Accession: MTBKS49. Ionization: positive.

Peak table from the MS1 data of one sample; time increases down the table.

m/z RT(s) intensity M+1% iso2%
729.453 941 2.6e1 - -
716.489 942 4.6e1 - -
723.461 942 4.0e1 - -
739.451 942 2.8e1 - -
762.486 942 2.9e1 - -
245.876 942 2.3e1 - -
607.290 943 5.4e1 - -
600.416 943 5.3e1 - -
760.473 943 2.9e1 - -
673.417 943 2.5e1 - -
961.578 943 2.5e1 - -
409.380 943 2.4e1 - -
975.559 943 3.8e1 - -
138.981 943 3.1e1 - -
489.346 943 3.0e1 - -
409.374 943 3.0e1 - -
338.272 944 5.2e1 - -
705.445 944 4.4e1 58 -
622.269 944 3.5e1 - -
713.439 944 2.4e1 - -
775.506 944 3.0e1 - -
597.474 944 2.8e1 - -
472.250 945 5.0e1 - -
672.418 945 3.3e1 - -
505.186 945 2.6e1 - -
905.488 945 2.5e1 - -
638.267 945 7.0e1 - -
578.261 945 6.1e1 - -
745.449 945 3.6e1 - -
811.495 945 3.5e1 - -
637.623 945 3.2e1 - -
445.303 945 2.4e1 - -
780.530 946 6.5e1 - -
601.432 946 4.8e1 - -
797.454 946 3.5e1 - -
585.451 946 3.3e1 - -
746.459 946 2.8e1 - -
627.451 946 2.6e1 - -
294.249 946 8.2e1 - -
229.140 946 4.6e1 - -
705.460 946 4.1e1 - -
761.421 946 3.1e1 - -
531.387 946 2.7e1 - -
431.251 947 9.8e1 - -
689.419 947 3.6e1 - -
676.443 947 3.0e1 - -
261.215 947 2.6e1 - -
371.315 947 2.3e1 - -
779.531 947 4.4e1 - -
768.541 947 3.8e1 - -
937.599 947 2.9e1 - -
607.289 948 5.2e1 - -
781.508 948 4.9e1 - -
570.495 948 5.8e1 - -
804.534 948 5.7e1 - -
711.390 948 2.8e1 - -
740.523 949 6.0e1 - -
824.539 949 4.1e1 - -
795.550 949 3.0e1 - -
249.183 949 2.9e1 - -
706.435 949 2.9e1 - -
409.383 949 2.6e1 - -
688.432 949 2.3e1 - -
432.255 949 2.8e1 - -
813.504 950 5.9e1 - -
829.499 950 4.8e1 - -
381.241 950 4.0e1 - -
146.981 950 3.0e1 - -
755.514 950 6.1e1 - -
731.513 950 4.7e1 - -
742.525 950 4.1e1 - -
673.431 950 3.0e1 - -
269.176 950 2.6e1 - -
101.506 950 2.6e1 - -
338.268 951 4.2e1 - -
963.588 951 4.1e1 - -
262.249 951 3.4e1 - -
760.485 951 2.8e1 - -
315.190 951 2.7e1 - -
359.234 951 2.7e1 - -
690.454 951 8.6e1 - -
601.421 951 6.3e1 - -
718.565 951 5.4e1 - -
830.530 951 3.2e1 - -
650.425 952 8.7e1 - -
633.402 952 5.6e1 - -
731.489 952 5.6e1 - -
611.461 952 5.4e1 43 -
190.959 952 3.7e1 - -
188.958 952 3.4e1 - -
814.520 952 3.1e1 - -
634.420 952 2.8e1 - -
759.586 952 2.8e1 - -
747.490 952 6.2e1 - -
615.399 952 5.4e1 - -
584.430 952 3.3e1 - -
363.253 952 2.9e1 - -
648.409 952 2.7e1 - -
706.454 952 2.6e1 - -
770.521 952 2.5e1 - -
964.587 952 2.5e1 - -
283.265 953 6.5e1 - -
555.511 953 5.7e1 - -
773.513 953 4.3e1 - -
563.464 953 3.7e1 - -
676.457 953 3.0e1 - -
445.318 953 2.9e1 - -
754.522 953 8.0e1 - -
283.260 953 7.0e1 - -
778.529 953 6.1e1 - -
265.250 953 5.8e1 - -
742.532 953 5.0e1 - -
691.463 953 4.7e1 - -
715.200 953 3.7e1 54 -
784.561 954 4.9e1 - -
958.643 954 3.0e1 - -
585.437 955 3.3e1 - -
781.514 955 2.9e1 - -
831.486 955 4.0e1 - -
675.440 955 3.0e1 - -
669.252 955 2.5e1 - -
313.267 956 4.2e1 - -
391.281 956 6.3e1 - -
804.536 956 3.9e1 - -
638.275 956 3.3e1 - -
341.201 956 3.2e1 - -
785.470 957 5.9e1 - -
352.316 957 5.4e1 - -
286.300 957 4.8e1 - -
672.418 957 4.3e1 - -
602.435 957 3.9e1 - -
706.447 957 3.7e1 - -
531.385 957 3.3e1 - -
860.522 957 2.7e1 - -
633.413 957 1.0e2 64 -
316.200 957 9.0e1 - -
661.291 957 7.7e1 - -
449.259 957 4.1e1 - -
779.527 957 3.2e1 - -
291.189 957 3.0e1 - -
184.982 957 2.6e1 - -
163.110 957 2.5e1 - -
489.339 957 2.5e1 - -
615.405 958 1.0e2 - -
649.405 958 7.9e1 - -
616.408 958 7.4e1 - -
451.279 958 6.6e1 - -
634.405 958 4.4e1 57 -
467.280 958 4.1e1 - -
906.571 958 3.8e1 - -
436.294 958 3.5e1 - -
221.149 958 2.7e1 - -
648.406 958 2.7e1 - -
547.427 958 2.7e1 - -
452.277 958 2.6e1 - -
435.281 958 8.6e1 - -
381.236 958 7.9e1 - -
631.401 958 5.1e1 - -
315.191 958 5.1e1 - -
343.222 958 4.6e1 - -
940.577 958 4.1e1 - -
384.253 958 3.6e1 - -
291.197 958 3.5e1 - -
935.616 958 3.5e1 - -
786.485 958 2.7e1 - -
237.148 958 2.7e1 - -
625.298 958 2.6e1 - -
912.534 958 2.5e1 - -
679.411 958 2.4e1 - -
399.247 959 4.9e1 - -
691.451 959 4.6e1 - -
681.386 959 4.6e1 - -
958.623 959 2.5e1 - -
730.494 959 9.0e1 - -
665.380 959 6.0e1 - -
871.498 959 3.8e1 - -
689.425 959 3.5e1 - -
385.238 959 2.8e1 - -
754.518 960 4.6e1 - -
507.396 960 3.6e1 - -
715.477 960 3.5e1 - -
573.480 960 9.0e1 36 -
831.472 960 5.6e1 - -
906.556 960 4.8e1 - -
367.282 960 4.2e1 - -
784.573 960 3.7e1 - -
486.254 960 3.4e1 69 -
826.520 960 2.7e1 - -
337.273 961 7.3e1 - -
934.631 961 7.0e1 - -
911.527 961 6.0e1 - -
335.253 961 5.1e1 - -
866.513 961 4.6e1 - -
865.477 961 3.9e1 - -
940.593 961 4.4e1 - -
200.163 961 3.6e1 - -
960.648 961 3.3e1 - -
188.956 962 4.2e1 - -
190.958 962 3.3e1 - -
445.308 962 2.8e1 - -
